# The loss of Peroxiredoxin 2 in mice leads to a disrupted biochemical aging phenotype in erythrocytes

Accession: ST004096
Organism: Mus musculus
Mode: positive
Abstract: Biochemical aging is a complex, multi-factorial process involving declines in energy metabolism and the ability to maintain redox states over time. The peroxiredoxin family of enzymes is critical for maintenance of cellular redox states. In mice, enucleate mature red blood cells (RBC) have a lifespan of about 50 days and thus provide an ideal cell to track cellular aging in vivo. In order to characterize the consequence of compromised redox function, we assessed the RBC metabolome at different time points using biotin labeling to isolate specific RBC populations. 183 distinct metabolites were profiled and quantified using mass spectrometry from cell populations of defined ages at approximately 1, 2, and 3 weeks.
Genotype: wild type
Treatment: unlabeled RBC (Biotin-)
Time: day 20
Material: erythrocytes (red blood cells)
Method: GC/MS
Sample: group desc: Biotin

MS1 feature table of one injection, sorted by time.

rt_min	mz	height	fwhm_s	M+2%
17.84	431.1	7.4e4	2	-
17.84	340.5	2.0e5	2	-
17.84	284.1	6.5e4	1	-
17.84	266.5	1.1e5	3	-
17.84	204.5	8.0e4	2	-
17.85	204.8	1.3e5	5	-
17.85	133.8	7.7e4	1	-
17.85	102.8	7.1e4	2	-
17.85	428.7	1.5e5	2	-
17.85	340.1	6.8e4	2	-
17.86	295.2	6.5e4	2	-
17.86	163.1	7.9e4	1	-
17.86	329.0	6.8e4	2	-
17.86	135.3	6.5e4	1	-
17.87	220.3	8.3e4	2	-
17.87	149.3	7.3e4	2	-
17.87	55.1	6.9e4	4	-
17.87	326.4	1.3e5	2	-
17.87	253.1	7.7e4	6	-
17.88	72.1	9.6e4	1	-
17.88	145.4	8.5e4	2	-
17.88	146.2	1.1e5	3	-
17.89	279.9	8.0e4	2	-
17.90	205.9	2.7e5	2	-
17.90	326.8	1.8e5	2	-
17.90	340.1	6.8e4	4	-
17.90	249.1	1.3e5	3	-
17.91	398.9	7.8e4	2	-
17.91	71.8	8.9e4	2	-
17.91	324.2	7.6e4	1	-
17.91	280.5	2.3e5	1	-
17.91	149.1	1.2e5	3	-
17.92	283.7	1.2e5	1	-
17.92	72.3	2.4e5	1	-
17.92	189.1	6.7e4	4	-
17.93	399.2	6.5e4	2	-
17.93	251.0	8.6e4	1	-
17.93	204.5	8.3e4	3	-
17.93	131.0	8.3e4	3	-
17.94	77.0	7.0e4	8	-
17.94	324.5	1.3e5	1	-
17.95	430.5	8.1e4	4	-
17.95	279.4	6.6e4	4	-
17.95	149.3	8.2e4	2	-
17.96	97.0	7.0e4	2	-
17.96	132.1	6.8e4	3	-
17.96	250.8	6.5e4	2	-
17.96	197.2	8.3e4	3	-
17.97	431.1	9.4e4	2	-
17.98	253.0	8.6e4	1	-
17.98	165.2	7.1e4	1	-
17.98	146.6	1.9e5	1	-
17.98	280.1	7.9e4	2	-
17.99	251.4	8.4e4	1	-
17.99	132.6	7.6e4	1	-
18.00	72.2	1.5e5	3	-
18.00	326.4	7.5e4	3	-
18.01	203.2	7.0e4	2	-
18.02	253.2	7.3e4	3	-
